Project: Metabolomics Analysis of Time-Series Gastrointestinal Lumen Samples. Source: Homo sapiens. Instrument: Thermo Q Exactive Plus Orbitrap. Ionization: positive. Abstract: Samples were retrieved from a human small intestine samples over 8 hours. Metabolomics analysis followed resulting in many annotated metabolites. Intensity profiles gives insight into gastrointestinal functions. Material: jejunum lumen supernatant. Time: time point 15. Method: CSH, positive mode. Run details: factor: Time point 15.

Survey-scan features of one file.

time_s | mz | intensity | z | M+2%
413 | 209.2021 | 1.2e5 | - | -
413 | 575.5171 | 6.1e5 | - | -
413 | 137.1238 | 5.3e5 | - | -
413 | 137.1272 | 3.2e5 | - | -
413 | 589.5326 | 2.5e5 | - | -
413 | 848.6621 | 2.1e5 | 1 | -
413 | 466.8870 | 1.9e5 | - | -
413 | 563.5254 | 1.9e5 | - | -
413 | 556.8624 | 1.7e5 | - | -
413 | 1083.9336 | 1.7e5 | 1 | -
413 | 826.6803 | 1.6e5 | - | -
413 | 492.4408 | 1.6e5 | - | -
413 | 548.2758 | 1.4e5 | - | -
413 | 144.1317 | 1.4e5 | - | -
413 | 205.1233 | 1.2e5 | - | -
414 | 499.4528 | 4.0e5 | 1 | -
414 | 782.6535 | 2.2e5 | 1 | -
414 | 137.3747 | 1.8e5 | - | -
414 | 137.3779 | 1.3e5 | - | -
414 | 219.1761 | 1.2e5 | - | -
414 | 149.0604 | 3.2e5 | - | -
414 | 548.7454 | 1.2e5 | - | -
415 | 562.5214 | 4.3e5 | - | -
415 | 163.1126 | 1.4e5 | - | -
415 | 943.7402 | 3.2e5 | 1 | -
415 | 214.1171 | 1.8e5 | - | -
415 | 196.1808 | 1.7e5 | - | -
416 | 555.4677 | 4.5e5 | - | -
416 | 142.0043 | 4.3e5 | - | -
416 | 571.4390 | 3.5e5 | 1 | -
416 | 192.1391 | 1.9e5 | - | -
416 | 764.5773 | 1.6e5 | - | -
417 | 214.0678 | 1.8e5 | - | -
417 | 586.5423 | 1.4e5 | - | -
418 | 591.4982 | 5.5e5 | 1 | -
418 | 854.6727 | 5.4e5 | 1 | 16
418 | 866.6725 | 1.6e5 | 1 | -
419 | 214.1451 | 6.1e5 | - | -
419 | 832.6910 | 3.8e5 | 1 | -
419 | 211.1944 | 1.5e5 | - | -
419 | 844.6911 | 1.3e5 | - | -
419 | 196.1621 | 1.2e5 | - | -
419 | 198.1966 | 1.3e5 | - | -
420 | 159.0272 | 1.6e5 | - | -
420 | 140.9980 | 1.2e5 | - | -
420 | 214.1490 | 7.3e5 | - | -
420 | 131.1635 | 7.0e5 | - | -
420 | 690.5327 | 2.1e5 | - | -
421 | 638.5196 | 7.3e5 | 1 | 16
421 | 582.5525 | 3.8e5 | 1 | -
421 | 701.6839 | 2.4e5 | 1 | -
421 | 1222.0996 | 2.1e5 | 1 | -
421 | 1012.8241 | 2.1e5 | 1 | -
421 | 196.1804 | 1.6e5 | - | -
421 | 577.5211 | 1.5e5 | - | -
421 | 217.1057 | 1.5e5 | - | -
421 | 803.5460 | 1.5e5 | 1 | -
421 | 616.5830 | 1.2e5 | - | -
421 | 1217.0700 | 2.2e5 | 1 | -
421 | 687.6685 | 2.1e5 | 1 | -
421 | 332.3222 | 1.3e5 | - | -
421 | 422.3282 | 1.2e5 | - | -
422 | 633.4882 | 3.2e5 | 1 | -
422 | 239.2257 | 1.7e5 | - | -
422 | 214.1130 | 1.7e5 | - | -
423 | 214.1062 | 4.8e5 | - | -
423 | 596.5997 | 2.8e5 | 1 | -
423 | 1238.0528 | 1.7e5 | - | -
423 | 1244.0867 | 1.3e5 | - | -
424 | 416.3750 | 1.4e5 | - | -
424 | 436.3289 | 1.9e5 | - | -
424 | 130.1617 | 1.6e5 | - | -
424 | 158.1909 | 1.5e5 | - | -
425 | 660.5076 | 7.6e5 | - | -
425 | 259.1484 | 5.6e5 | - | -
425 | 214.1445 | 5.4e5 | - | -
425 | 711.5175 | 5.2e5 | 1 | -
425 | 1033.8090 | 2.3e5 | 1 | -
425 | 220.0518 | 1.5e5 | - | -
425 | 807.6546 | 1.3e5 | - | -
425 | 1264.0701 | 7.8e5 | 1 | 37
425 | 142.9968 | 2.9e5 | - | -
425 | 142.1596 | 1.2e5 | - | -
426 | 214.0343 | 7.5e5 | - | -
426 | 214.0644 | 2.0e5 | - | -
426 | 701.4884 | 1.6e5 | 1 | -
426 | 135.1021 | 6.0e5 | - | -
426 | 214.1170 | 2.2e5 | - | -
426 | 779.5047 | 1.6e5 | - | -
426 | 806.6510 | 1.4e5 | - | -
426 | 160.8795 | 1.2e5 | - | -
427 | 665.5859 | 4.4e5 | - | -
427 | 694.6373 | 4.4e5 | 1 | -
427 | 383.3647 | 3.0e5 | 1 | -
427 | 343.3333 | 2.8e5 | 1 | -
427 | 570.5442 | 2.7e5 | 1 | -
427 | 649.6823 | 2.0e5 | 1 | -
427 | 661.5077 | 2.0e5 | - | -
427 | 159.6407 | 1.7e5 | - | -
427 | 764.5763 | 1.7e5 | - | -
427 | 816.6952 | 1.5e5 | - | -
427 | 620.5999 | 1.4e5 | - | -
427 | 784.6691 | 1.4e5 | - | -
427 | 265.2538 | 1.3e5 | - | -
427 | 593.6202 | 5.7e5 | 1 | -
427 | 283.2647 | 4.6e5 | - | -
427 | 274.2753 | 3.7e5 | - | -
427 | 594.5844 | 3.5e5 | 1 | -
427 | 621.5466 | 3.1e5 | - | -
427 | 635.6674 | 2.7e5 | 1 | -
427 | 397.3807 | 1.6e5 | - | -
427 | 399.3962 | 1.3e5 | - | -
428 | 236.1685 | 5.3e5 | - | -
428 | 214.0300 | 4.6e5 | - | -
428 | 150.0273 | 2.7e5 | - | -
428 | 298.2753 | 2.0e5 | - | -
428 | 564.5825 | 1.8e5 | - | -
428 | 359.3284 | 1.6e5 | - | -
428 | 576.5737 | 1.4e5 | - | -
428 | 214.1492 | 6.8e5 | - | -
428 | 214.0367 | 4.1e5 | - | -
429 | 196.1808 | 1.9e5 | - | -
429 | 172.1339 | 1.6e5 | - | -
429 | 281.2681 | 1.5e5 | - | -
429 | 297.2631 | 1.5e5 | - | -
429 | 170.1181 | 1.4e5 | - | -
429 | 838.6770 | 1.2e5 | - | -
429 | 428.4267 | 6.4e5 | 1 | -
429 | 350.2554 | 2.4e5 | - | -
429 | 887.5720 | 2.2e5 | 1 | -
429 | 198.1969 | 1.7e5 | - | -
429 | 329.3213 | 1.3e5 | - | -
429 | 180.1026 | 1.3e5 | - | -
429 | 385.3806 | 1.9e5 | - | -
429 | 294.2441 | 1.6e5 | - | -
430 | 802.6833 | 1.5e5 | - | -
430 | 663.4563 | 1.4e5 | 1 | -
430 | 922.7731 | 2.1e5 | - | -
430 | 291.2442 | 1.6e5 | - | -
430 | 366.3745 | 1.3e5 | - | -
430 | 448.3519 | 1.2e5 | - | -
431 | 131.1635 | 6.8e5 | - | -
431 | 341.3178 | 1.9e5 | - | -
431 | 534.4536 | 1.4e5 | - | -
432 | 824.6619 | 1.9e5 | - | -
432 | 422.3281 | 1.7e5 | - | -
432 | 691.5511 | 1.6e5 | - | -
432 | 196.1622 | 1.5e5 | - | -
432 | 950.8047 | 1.5e5 | 1 | -
432 | 398.8990 | 1.3e5 | - | -
432 | 923.7776 | 1.3e5 | - | -
433 | 927.7294 | 1.8e5 | 1 | -
433 | 183.1946 | 1.4e5 | - | -
433 | 210.0592 | 1.2e5 | - | -
434 | 142.0043 | 4.2e5 | - | -
435 | 814.6802 | 7.7e5 | 1 | 14
435 | 214.1453 | 6.6e5 | - | -
435 | 198.1775 | 3.0e5 | - | -
435 | 796.6692 | 2.0e5 | 1 | -
435 | 200.1928 | 1.9e5 | - | -
435 | 416.3749 | 1.2e5 | - | -
435 | 196.1807 | 1.9e5 | - | -
435 | 198.1966 | 1.4e5 | - | -
436 | 135.1021 | 5.5e5 | - | -
437 | 803.5986 | 4.8e5 | 1 | 10
437 | 698.2576 | 3.1e5 | 1 | 44
437 | 798.6423 | 2.2e5 | 1 | -
437 | 826.6733 | 1.9e5 | - | -
437 | 819.5723 | 1.2e5 | - | -
439 | 936.6761 | 1.2e5 | - | -
439 | 214.1452 | 6.3e5 | - | -
440 | 214.1096 | 3.0e5 | - | -
440 | 131.1629 | 8.1e5 | - | -
440 | 529.4637 | 2.7e5 | 1 | -
440 | 593.6005 | 4.2e5 | 1 | -
440 | 694.7211 | 2.0e5 | 1 | -
440 | 638.6586 | 1.8e5 | - | -
440 | 209.2020 | 1.5e5 | - | -
440 | 626.5752 | 1.2e5 | - | -
441 | 681.7086 | 1.3e5 | - | -
441 | 180.1603 | 1.4e5 | - | -
441 | 140.9978 | 1.2e5 | - | -
442 | 671.5248 | 2.5e5 | 1 | -
442 | 666.5696 | 2.4e5 | - | -
442 | 213.2287 | 1.7e5 | - | -
442 | 214.9575 | 1.7e5 | - | -
442 | 676.8667 | 1.2e5 | - | -
442 | 631.5300 | 3.7e5 | 1 | -
442 | 615.5821 | 2.1e5 | - | -
442 | 680.7055 | 1.8e5 | - | -
442 | 694.6009 | 1.7e5 | - | -
443 | 424.8984 | 2.1e5 | - | -
443 | 852.7279 | 1.2e5 | - | -
444 | 803.5776 | 3.1e5 | 1 | -
444 | 811.6831 | 3.1e5 | - | -
444 | 782.6480 | 5.3e5 | 1 | -
444 | 747.6101 | 4.2e5 | 1 | -
444 | 142.0043 | 3.7e5 | - | -
444 | 356.9108 | 2.8e5 | - | -
444 | 214.0679 | 2.2e5 | - | -
